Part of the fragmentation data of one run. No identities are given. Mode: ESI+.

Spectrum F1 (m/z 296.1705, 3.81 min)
abundant [33-100%]: 103.0395 / 89.0603 / 87.0447
less abundant [8-33%]: 131.0705 / 279.1441 / 162.1027 / 133.0861 / 175.0968 / 147.0654 / 251.1490 / 177.1142 / 191.0916 / 269.1597
low abundance [0-8%]: 103.0758 / 163.0967 / 101.0603 / 165.1125

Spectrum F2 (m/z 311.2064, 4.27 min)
abundant [33-100%]: 311.2053 / 89.0603 / 99.0810 / 143.1068 / 133.0861 / 81.0706
less abundant [8-33%]: 87.0447 / 293.1953 / 103.0759 / 151.0964 / 229.1221 / 99.0445 / 173.0964 / 247.0949 / 293.1415 / 187.1326 / 219.1013 / 207.1947

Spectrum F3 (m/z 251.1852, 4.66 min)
abundant [33-100%]: 251.1839 / 117.0913
less abundant [8-33%]: 175.1330
low abundance [0-8%]: 99.0810 / 115.0757

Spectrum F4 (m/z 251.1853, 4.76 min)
abundant [33-100%]: 117.0913 / 251.1842
less abundant [8-33%]: 175.1330
low abundance [0-8%]: 115.0758 / 99.0809

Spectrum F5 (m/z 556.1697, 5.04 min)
abundant [33-100%]: 556.1693 / 261.0872 / 233.0922
less abundant [8-33%]: 538.1580 / 247.1080 / 293.1128 / 275.1029 / 187.0871
low abundance [0-8%]: 182.0365 / 329.1349 / 219.0769 / 189.1026 / 234.1002 / 217.0977 / 215.0827 / 175.0870 / 216.0900 / 228.0432

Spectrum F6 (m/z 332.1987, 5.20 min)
abundant [33-100%]: 332.1997
less abundant [8-33%]: 296.2221 / 278.2114
low abundance [0-8%]: 314.1869 / 214.1446

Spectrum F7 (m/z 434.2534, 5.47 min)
abundant [33-100%]: 98.0970 / 434.2522
less abundant [8-33%]: 416.2431 / 287.1276 / 107.0496
low abundance [0-8%]: 193.0859 / 398.2343

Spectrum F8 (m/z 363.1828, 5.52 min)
abundant [33-100%]: 113.0601 / 363.1845 / 135.0476
less abundant [8-33%]: 345.1722
low abundance [0-8%]: 161.0625 / 299.1649 / 299.1288 / 327.1602 / 173.0963 / 75.0272 / 161.0964 / 317.1389 / 345.1341 / 95.0498 / 157.1016 / 317.1758 / 211.1121

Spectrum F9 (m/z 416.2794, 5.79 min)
abundant [33-100%]: 416.2841 / 98.0970
less abundant [8-33%]: 287.1280 / 107.0496
low abundance [0-8%]: 398.2321 / 193.0862 / 398.2720 / 136.1122 / 148.1122 / 110.0970 / 187.1121

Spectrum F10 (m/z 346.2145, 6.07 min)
abundant [33-100%]: 346.2143
less abundant [8-33%]: 310.2379 / 292.2272
low abundance [0-8%]: 328.2014 / 228.1595 / 278.2120 / 95.0861 / 107.0861

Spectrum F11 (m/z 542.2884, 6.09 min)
abundant [33-100%]: 146.0732 / 542.2882
less abundant [8-33%]: 110.0968 / 524.2767
low abundance [0-8%]: 93.0705

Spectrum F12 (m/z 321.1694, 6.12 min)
abundant [33-100%]: 321.1684 / 87.0447 / 303.1597
less abundant [8-33%]: 285.1488 / 257.1538 / 119.0858 / 145.1012 / 105.0704 / 159.1171 / 109.0652 / 275.1641 / 257.1175 / 147.0806 / 93.0704 / 157.1016 / 161.0963 / 303.1239 / 95.0863

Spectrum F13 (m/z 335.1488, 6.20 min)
abundant [33-100%]: 335.1476 / 87.0447 / 317.1391 / 275.1284
less abundant [8-33%]: 317.1750 / 289.1436 / 151.0752 / 125.0001 / 161.0601 / 257.1180 / 271.1337 / 131.0494 / 161.0964 / 243.1395 / 119.0859 / 145.1014 / 229.1225 / 299.1651

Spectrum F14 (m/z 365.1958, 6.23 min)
abundant [33-100%]: 365.1926 / 181.1224 / 215.1270 / 347.1858 / 329.1746
less abundant [8-33%]: 283.1699 / 99.0444 / 301.1439 / 163.1119 / 347.1482 / 119.0858 / 105.0706 / 81.0706 / 95.0860 / 157.1016 / 125.0601 / 301.1805 / 329.1381

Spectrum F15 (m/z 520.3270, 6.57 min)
abundant [33-100%]: 98.0969 / 126.0916 / 108.0812 / 110.0968
less abundant [8-33%]: 502.3149 / 91.0548 / 484.3109 / 112.1124
low abundance [0-8%]: 81.0704 / 135.0805 / 93.0704 / 446.3286 / 107.0494 / 109.0652

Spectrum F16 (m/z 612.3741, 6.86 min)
abundant [33-100%]: 104.1075 / 612.3750
less abundant [8-33%]: 132.1022
low abundance [0-8%]: 594.3649 / 86.0971

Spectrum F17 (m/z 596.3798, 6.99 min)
abundant [33-100%]: 596.3799 / 104.1074
less abundant [8-33%]: 132.1021
low abundance [0-8%]: 86.0970

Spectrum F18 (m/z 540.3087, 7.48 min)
abundant [33-100%]: 146.0732 / 540.3100
less abundant [8-33%]: 110.0968 / 522.3013

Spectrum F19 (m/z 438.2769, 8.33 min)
abundant [33-100%]: 420.3476 / 438.2776 / 402.3371
less abundant [8-33%]: 384.3263
low abundance [0-8%]: 402.2989 / 294.2427 / 194.1542 / 110.0945 / 164.1410

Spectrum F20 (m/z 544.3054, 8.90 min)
abundant [33-100%]: 112.1125 / 526.2932 / 464.3374
less abundant [8-33%]: 207.1381 / 544.3035 / 446.3267 / 428.3162 / 346.1781
low abundance [0-8%]: 248.2010 / 410.3050 / 320.1621 / 126.1279 / 123.0808 / 222.1853 / 164.1435

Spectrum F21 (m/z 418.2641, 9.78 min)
abundant [33-100%]: 382.2874 / 418.2640 / 346.3105

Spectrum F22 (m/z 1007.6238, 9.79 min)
abundant [33-100%]: 464.3375 / 112.1125
less abundant [8-33%]: 446.3269 / 207.1381

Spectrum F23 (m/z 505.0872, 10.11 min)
abundant [33-100%]: 418.9955 / 91.0580
less abundant [8-33%]: 167.0556 / 149.0450 / 402.9643 / 400.9843
low abundance [0-8%]: 114.0737

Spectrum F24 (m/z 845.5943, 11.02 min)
abundant [33-100%]: 567.2972 / 845.5947
less abundant [8-33%]: 566.2896 / 421.2386 / 494.2662 / 493.2605 / 479.2448
low abundance [0-8%]: 449.2713

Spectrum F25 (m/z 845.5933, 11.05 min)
abundant [33-100%]: 567.2972 / 845.5944
less abundant [8-33%]: 566.2900 / 421.2386 / 494.2680 / 479.2435 / 493.2611
low abundance [0-8%]: 449.2696

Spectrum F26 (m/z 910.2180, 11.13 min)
abundant [33-100%]: 91.0580 / 167.0556 / 299.0619 / 355.0702 / 359.0287 / 149.0450 / 418.9954 / 285.0098
less abundant [8-33%]: 344.9765 / 225.0431 / 415.0371 / 223.0639 / 475.0038 / 239.0951 / 429.0890 / 371.1011 / 563.0753 / 114.0737

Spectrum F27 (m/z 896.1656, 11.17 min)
abundant [33-100%]: 91.0580 / 167.0555 / 418.9954 / 149.0450 / 239.0950 / 299.0618 / 344.9765 / 534.9706
less abundant [8-33%]: 221.0846 / 225.0430 / 415.0365 / 359.0287 / 460.9511 / 489.0558 / 400.9851 / 355.0698 / 285.0095 / 114.0739

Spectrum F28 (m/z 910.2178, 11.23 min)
abundant [33-100%]: 91.0579 / 167.0555 / 355.0701 / 299.0618 / 359.0285 / 149.0450 / 418.9954 / 285.0097
less abundant [8-33%]: 475.0039 / 415.0367 / 344.9766 / 223.0637 / 225.0430 / 239.0950 / 429.0888 / 563.0745 / 371.1012 / 114.0737

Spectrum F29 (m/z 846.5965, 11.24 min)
abundant [33-100%]: 568.3002 / 567.2958 / 846.5969
less abundant [8-33%]: 91.0580 / 167.0558 / 421.2396 / 422.2411 / 283.2632 / 494.2651 / 149.0451 / 495.2724 / 566.2878
low abundance [0-8%]: 299.0616 / 480.2459 / 479.2448 / 493.2586 / 239.0962 / 225.0438

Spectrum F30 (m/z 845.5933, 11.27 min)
abundant [33-100%]: 567.2972 / 845.5938
less abundant [8-33%]: 566.2898 / 421.2388 / 494.2678 / 493.2597
low abundance [0-8%]: 479.2449 / 449.2700

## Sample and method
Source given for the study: environmental samples
Acquired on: Q Exactive
Preparation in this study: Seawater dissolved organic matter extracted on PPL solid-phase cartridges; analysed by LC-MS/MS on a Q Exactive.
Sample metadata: setting: coastal survey (SMART); extract: PPL solid phase extraction; material: seawater dissolved organic matter (PPL extract)
Title: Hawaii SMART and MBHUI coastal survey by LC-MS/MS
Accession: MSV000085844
